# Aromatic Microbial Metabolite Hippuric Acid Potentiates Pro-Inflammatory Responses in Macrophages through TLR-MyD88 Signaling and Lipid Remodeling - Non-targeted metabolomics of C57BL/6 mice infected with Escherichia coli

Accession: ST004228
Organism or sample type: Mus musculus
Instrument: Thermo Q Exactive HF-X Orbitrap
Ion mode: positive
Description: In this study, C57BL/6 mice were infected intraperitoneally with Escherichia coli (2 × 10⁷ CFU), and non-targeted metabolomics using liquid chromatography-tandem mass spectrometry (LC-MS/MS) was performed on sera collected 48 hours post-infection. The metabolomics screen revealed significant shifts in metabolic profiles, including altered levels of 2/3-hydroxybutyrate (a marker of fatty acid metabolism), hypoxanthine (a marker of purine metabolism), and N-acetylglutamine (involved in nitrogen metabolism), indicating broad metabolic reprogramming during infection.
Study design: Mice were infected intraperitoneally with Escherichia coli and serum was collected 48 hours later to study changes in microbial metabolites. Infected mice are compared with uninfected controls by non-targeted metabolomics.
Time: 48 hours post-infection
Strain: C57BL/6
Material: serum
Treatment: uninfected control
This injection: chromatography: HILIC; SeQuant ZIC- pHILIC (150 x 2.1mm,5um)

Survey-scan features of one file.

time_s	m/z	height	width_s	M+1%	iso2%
90	123.1172	2.1e6	28	-	-
90	200.1287	1.2e6	9	-	-
90	363.2172	1.1e6	10	-	-
90	621.3049	1.0e6	16	-	-
90	139.1122	1.0e6	18	-	-
90	603.2943	9.6e5	15	49	-
90	213.1491	9.5e5	17	-	-
90	393.2522	9.2e5	17	-	-
90	250.1808	9.0e5	19	-	-
90	265.1965	8.6e5	25	-	-
90	209.1542	6.9e5	27	-	-
90	153.1279	6.1e5	28	-	-
90	165.1279	5.7e5	23	-	-
90	300.2904	5.6e5	16	-	-
90	267.1233	5.3e5	15	-	-
91	109.1016	3.3e6	29	-	-
91	107.0859	1.7e6	28	-	-
91	151.1122	1.2e6	27	-	-
91	165.0916	1.2e6	30	-	-
91	192.1155	9.9e5	19	-	-
91	193.1391	7.5e5	19	-	-
91	177.1279	7.4e5	18	-	-
91	169.1228	6.9e5	29	-	-
91	221.1178	5.5e5	20	-	-
91	269.1390	4.5e5	21	-	-
91	283.1183	3.7e5	8	-	-
91	355.2635	3.7e5	11	-	-
91	230.1757	3.6e5	16	-	-
93	111.0808	2.5e6	19	-	-
93	209.1178	1.9e6	16	-	-
93	195.1385	1.6e6	29	-	-
93	153.0915	1.4e6	20	-	-
93	125.0965	1.2e6	22	-	-
93	99.0808	9.3e5	20	-	-
93	171.1021	6.9e5	21	-	-
93	335.2224	5.6e5	21	-	-
93	304.2489	5.2e5	32	-	-
93	183.1386	5.1e5	26	-	-
93	306.1917	4.9e5	18	-	-
93	113.0964	4.4e5	8	-	-
93	115.0870	4.2e5	25	-	-
93	207.1022	4.0e5	16	-	-
93	283.1546	4.0e5	13	-	-
93	153.0550	3.7e5	11	-	-
93	356.2804	3.3e5	17	-	-
93	90.0917	3.3e5	10	-	-
93	265.1442	3.2e5	9	-	-
94	188.1287	9.5e5	17	-	-
94	246.1706	8.4e5	15	-	-
94	127.0758	6.8e5	27	-	-
94	228.1965	6.7e5	19	-	-
94	267.1596	6.4e5	25	-	-
94	318.1918	6.4e5	17	-	-
94	269.1754	6.3e5	20	-	-
94	195.1022	6.2e5	20	-	-
94	232.1550	5.8e5	19	-	-
94	85.0651	5.4e5	19	-	-
94	251.1648	5.2e5	22	-	-
94	320.2075	4.9e5	16	-	-
94	152.1003	4.1e5	18	-	-
94	334.1866	4.0e5	11	-	-
94	341.1965	3.8e5	8	-	-
94	249.1492	3.8e5	15	-	-
94	177.0915	3.6e5	9	-	-
94	244.1913	3.4e5	4	-	-
95	121.1016	2.5e6	20	-	-
95	188.1650	2.5e6	18	-	-
95	243.1022	1.8e6	19	-	-
95	211.1335	1.5e6	19	-	-
95	181.1228	1.5e6	20	-	-
95	109.0652	1.5e6	19	-	-
95	139.0758	1.4e6	21	-	-
95	410.3273	1.2e6	13	-	-
95	346.2232	9.5e5	27	-	-
95	340.0857	8.0e5	18	-	-
95	239.1285	7.8e5	22	-	-
95	229.1441	7.0e5	20	-	-
95	125.0601	6.9e5	18	-	-
95	260.1499	6.9e5	15	-	-
95	274.1655	6.5e5	18	-	-
95	185.1178	6.3e5	20	-	-
95	271.1546	6.1e5	19	-	-
95	358.2828	5.7e5	12	-	-
95	311.1859	5.4e5	22	-	-
95	102.0917	5.2e5	16	-	-
95	111.0444	4.9e5	19	-	-
95	323.0591	4.9e5	15	-	-
95	157.0864	4.2e5	18	-	-
95	167.0708	4.1e5	16	-	-
95	255.1233	3.1e5	7	-	-
96	97.0651	4.1e6	21	-	-
96	169.0864	2.8e6	18	-	-
96	137.0965	1.7e6	21	-	-
96	101.0601	1.4e6	18	-	-
96	155.1071	1.2e6	25	-	-
96	113.0600	1.1e6	20	-	-
96	184.0610	8.9e5	15	-	-
96	197.1178	7.7e5	21	-	-
96	186.1131	6.6e5	12	-	-
96	129.0914	5.1e5	22	-	-
96	95.0495	5.0e5	26	-	-
96	288.1812	4.9e5	16	-	-
96	290.1606	4.6e5	13	-	-
96	194.1126	3.6e5	13	-	-
96	293.1754	3.4e5	12	-	-
96	322.1865	3.4e5	4	-	-
96	307.1910	3.2e5	15	-	-
97	115.0757	2.3e6	17	-	-
97	141.0914	1.5e6	22	-	-
97	99.0444	1.5e6	19	-	-
97	701.5609	1.3e6	19	43	-
97	213.1128	6.0e5	22	-	-
97	127.1122	4.6e5	22	-	-
98	183.1022	1.4e6	27	-	-
98	262.1656	1.2e6	23	-	-
98	241.1440	9.2e5	18	-	-
98	215.1284	8.7e5	15	-	-
98	131.0707	5.9e5	13	-	-
98	248.1499	5.5e5	10	-	-
98	202.1808	4.3e5	9	-	-
98	244.1056	3.9e5	9	-	-
98	199.0971	3.4e5	9	-	-
98	112.0873	3.3e5	15	-	-
99	278.1863	5.1e6	17	34	-
99	58.0385	2.9e6	4	-	-
99	357.2795	1.9e6	17	-	-
99	268.1913	1.9e6	18	-	-
99	227.1283	1.4e6	18	-	-
99	166.1443	9.1e5	18	-	-
99	484.2317	8.5e5	15	-	-
99	428.3744	6.0e5	11	-	-
99	568.3635	5.8e5	6	-	-
99	199.1335	5.8e5	20	-	-
99	324.2023	5.7e5	7	-	-
99	130.0868	5.2e5	6	-	-
99	136.1125	5.1e5	10	-	-
99	297.1704	4.2e5	16	-	-
100	260.1862	1.7e6	17	-	-
100	703.5767	1.4e6	19	48	-
100	336.2024	5.3e5	16	-	-
100	304.1761	5.0e5	15	-	-
101	571.3492	9.9e5	19	-	-
101	504.3096	9.0e5	17	-	-
101	190.0868	6.1e5	16	-	-
101	336.5685	3.8e5	4	-	-
103	552.4039	9.5e5	15	-	-
103	539.3914	9.4e5	21	-	-
103	130.0655	6.4e5	12	-	-
103	276.1813	3.7e5	12	-	-
104	570.3570	6.1e6	16	-	-
104	104.1073	3.3e6	12	-	-
104	527.3808	2.4e6	21	-	-
104	298.1148	2.0e6	15	-	-
104	524.3484	1.7e6	6	-	-
104	347.2222	1.5e6	15	27	-
104	555.3654	1.4e6	13	-	-
104	60.7051	1.2e6	22	-	-
104	362.7597	9.3e5	11	-	-
104	185.0772	7.5e5	16	-	-
104	360.2388	6.4e5	18	-	-
105	63.1478	3.2e6	21	-	-
105	125.0001	1.2e6	11	-	-
105	420.2600	1.1e6	18	-	-
105	533.3267	9.5e5	15	-	-
105	63.2593	9.0e5	21	-	-
105	136.5889	5.8e5	17	-	-
105	218.1392	5.5e5	11	-	-
106	426.3586	4.7e6	18	30	-
106	58.3739	2.4e6	20	-	-
106	424.3430	2.2e6	18	-	-
106	149.1177	1.8e6	20	-	-
106	500.2782	1.3e6	20	-	-
106	506.3610	1.3e6	12	-	-
106	156.1119	1.2e6	16	-	-
106	520.2756	4.1e5	9	-	-
107	58.0390	5.9e6	19	-	-
107	550.3881	5.1e6	17	37	-
107	480.3096	3.4e6	17	31	-
107	131.0912	3.3e6	21	-	-
107	131.0928	3.1e6	20	-	-
107	63.1483	2.9e6	18	-	-
107	538.3881	2.9e6	19	-	-
107	571.3606	2.3e6	20	-	-
107	58.3744	2.3e6	20	-	-
107	590.3830	2.1e6	17	36	-
107	520.3708	2.0e6	13	-	-
107	536.3723	2.0e6	15	33	-
107	522.3786	1.7e6	12	-	-
107	58.1500	1.7e6	20	-	-
107	58.1505	1.6e6	19	-	-
107	60.5932	1.4e6	16	-	-
107	572.3726	1.2e6	19	-	-
107	142.0835	1.2e6	21	-	-
107	496.3038	1.1e6	13	-	-
107	142.0852	1.0e6	20	-	-
107	131.3421	9.4e5	21	-	-
107	131.3437	8.6e5	20	-	-
107	566.3238	8.4e5	53	-	-
107	522.3870	8.3e5	9	-	-
107	510.3932	8.0e5	18	-	-
